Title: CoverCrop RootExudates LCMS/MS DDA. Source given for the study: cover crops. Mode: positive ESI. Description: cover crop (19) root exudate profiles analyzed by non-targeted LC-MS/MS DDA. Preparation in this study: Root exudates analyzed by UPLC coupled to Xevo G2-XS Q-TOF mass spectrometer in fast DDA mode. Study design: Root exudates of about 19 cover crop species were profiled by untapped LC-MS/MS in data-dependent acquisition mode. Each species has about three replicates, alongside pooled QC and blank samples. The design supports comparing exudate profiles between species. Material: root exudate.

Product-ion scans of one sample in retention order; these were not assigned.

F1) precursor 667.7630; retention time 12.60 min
{"productMz": [289.153, 139.155, 343.225, 536.867, 462.087, 637.467, 405.296, 459.258, 480.186, 287.164, 317.921, 415.267, 503.298, 351.908, 133.083, 197.114, 283.264, 423.279, 512.332, 514.987, 521.401, 568.376, 99.077, 176.072, 350.713, 451.013, 473.297],
 "I": [100, 88, 86, 74, 60, 54, 50, 50, 50, 48, 48, 46, 46, 44, 40, 40, 40, 40, 40, 40, 40, 40, 38, 36, 36, 36, 36]}

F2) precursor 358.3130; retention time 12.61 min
{"productMz": [358.316, 145.112, 269.253, 163.137, 341.027, 77.013, 111.116, 173.097, 135.020, 195.086, 198.996, 351.959, 232.116, 117.058, 303.264, 149.133, 189.058, 302.234, 109.106, 326.981, 208.118],
 "I": [100, 47, 31, 24, 24, 20, 18, 17, 15, 14, 14, 13, 13, 12, 12, 10, 10, 10, 9, 9, 9]}

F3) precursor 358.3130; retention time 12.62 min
{"productMz": [358.310, 324.991, 341.027, 201.059, 217.108, 95.086, 178.090, 297.124, 221.137, 72.094, 302.112, 316.218, 233.218, 75.041, 317.199, 342.021, 136.050, 274.164, 120.063, 142.078, 246.177, 93.069, 163.021, 189.151, 88.015, 107.045, 114.072, 124.122, 202.157, 237.094, 267.019, 275.141],
 "I": [100, 31, 19, 15, 13, 13, 11, 11, 11, 10, 9, 9, 8, 8, 8, 8, 7, 7, 7, 7, 7, 7, 7, 7, 6, 6, 6, 6, 6, 6, 6, 6]}

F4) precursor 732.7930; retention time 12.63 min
{"productMz": [534.492, 556.892, 552.488, 273.270, 263.259, 553.506, 725.509, 601.416, 470.340, 644.735, 552.511, 600.035, 235.056, 281.278, 311.307, 570.520, 650.972, 177.118, 533.277, 553.484, 570.485, 696.610, 115.075, 504.387, 571.521, 387.083, 542.996, 618.574, 644.905],
 "I": [100, 90, 85, 78, 74, 51, 51, 47, 38, 37, 36, 32, 29, 29, 29, 29, 29, 27, 27, 27, 27, 27, 26, 26, 26, 25, 25, 25, 25]}

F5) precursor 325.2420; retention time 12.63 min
{"productMz": [325.242, 266.993, 267.004, 267.999, 179.068, 268.986, 279.130, 268.973, 307.233, 174.869, 270.122, 114.130, 268.997, 148.073, 285.108, 185.086, 250.973, 187.085, 215.894, 238.076, 265.146, 292.198, 236.142, 251.962, 251.991, 284.046, 285.298, 250.965, 213.163, 255.179, 284.302, 169.112, 214.146, 215.886, 240.180, 256.217],
 "I": [100, 86, 84, 78, 59, 54, 53, 46, 40, 39, 38, 36, 30, 28, 28, 26, 26, 25, 25, 24, 24, 24, 23, 23, 23, 23, 23, 22, 22, 22, 22, 21, 21, 21, 21, 21]}

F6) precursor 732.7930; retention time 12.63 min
{"productMz": [732.792, 571.511, 570.503, 552.506, 687.087, 339.125, 553.508, 234.129, 245.238, 175.117, 697.477, 334.289, 611.473, 314.279, 643.504, 535.485, 679.196, 714.671, 695.111, 184.077, 459.325, 534.475, 536.492, 523.103, 563.320, 437.115, 279.272, 462.284, 688.311],
 "I": [100, 98, 56, 55, 34, 32, 31, 29, 28, 19, 19, 19, 19, 18, 16, 15, 15, 15, 15, 14, 14, 14, 14, 13, 13, 13, 12, 12, 12]}

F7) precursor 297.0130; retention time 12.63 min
{"productMz": [102.099, 256.258, 157.098, 265.039, 119.096, 248.990, 185.128, 88.082, 198.127, 109.023, 193.088, 73.047, 91.058, 67.054, 111.078, 128.981, 209.070, 269.121, 100.073, 121.104, 169.219, 226.270, 242.112],
 "I": [100, 90, 86, 78, 71, 71, 61, 57, 53, 49, 49, 47, 43, 41, 41, 39, 39, 37, 35, 35, 35, 35, 35]}

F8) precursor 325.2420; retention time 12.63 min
{"productMz": [266.993, 267.007, 268.982, 252.950, 268.010, 285.104, 207.147, 136.095, 284.264, 284.305, 284.291, 81.077, 184.118, 109.104, 185.127, 186.226, 227.175, 240.145, 285.289, 131.083, 250.965, 252.998, 268.206, 210.132, 209.132, 297.176, 124.119, 198.132, 255.218, 199.131, 207.095, 307.236, 142.076, 285.033, 285.043, 107.082],
 "I": [100, 80, 63, 62, 59, 54, 52, 35, 34, 25, 25, 22, 18, 17, 17, 17, 17, 17, 16, 16, 16, 16, 16, 15, 14, 14, 14, 14, 14, 13, 13, 13, 12, 12, 12, 12]}

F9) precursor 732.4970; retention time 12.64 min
{"productMz": [732.492, 714.565, 552.504, 627.982, 553.493, 263.231, 570.527, 355.214, 714.474, 379.246, 702.451, 591.542, 369.309, 461.260, 482.752, 609.980, 621.461, 233.173, 287.117, 385.843, 280.255, 344.288, 697.326, 715.167],
 "I": [100, 38, 27, 27, 26, 23, 21, 18, 18, 16, 16, 14, 14, 14, 14, 14, 14, 13, 13, 13, 12, 12, 12, 12]}

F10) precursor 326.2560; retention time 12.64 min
{"productMz": [267.002, 253.960, 186.134, 285.098, 268.978, 79.059, 252.963, 286.097, 215.023, 252.949, 298.261, 159.090, 285.164, 133.096, 57.073, 250.972, 69.073, 113.043, 223.128, 282.219, 285.129, 287.133, 214.223, 268.008, 147.112, 281.051],
 "I": [100, 44, 37, 34, 30, 28, 26, 25, 23, 21, 21, 20, 16, 15, 14, 14, 12, 12, 12, 11, 11, 11, 11, 11, 10, 10]}

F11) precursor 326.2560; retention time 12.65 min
{"productMz": [267.002, 157.100, 285.106, 226.157, 189.133, 268.009, 268.995, 268.982, 159.124, 240.183, 193.123, 256.264, 285.289, 285.045, 200.966, 268.969, 285.095, 284.301, 107.050, 267.996, 308.230, 228.105, 252.947, 67.054, 184.119, 285.185, 187.145, 265.015, 281.041, 102.090, 102.102, 179.067, 189.159, 199.132, 227.083, 251.956],
 "I": [100, 92, 77, 76, 68, 66, 63, 61, 58, 54, 51, 46, 45, 44, 41, 39, 38, 37, 35, 34, 34, 32, 30, 28, 28, 28, 27, 27, 27, 25, 25, 25, 25, 25, 25, 25]}

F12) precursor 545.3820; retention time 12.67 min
{"productMz": [545.378, 313.968, 398.962, 88.038, 441.250, 64.979, 247.131, 357.307, 376.279, 216.918, 357.826, 504.292, 165.086, 348.149, 379.140, 454.279, 198.864, 210.118, 482.322, 485.150, 527.349, 357.296],
 "I": [100, 14, 12, 9, 9, 9, 9, 9, 8, 8, 8, 8, 7, 7, 7, 7, 7, 7, 7, 7, 7, 7]}
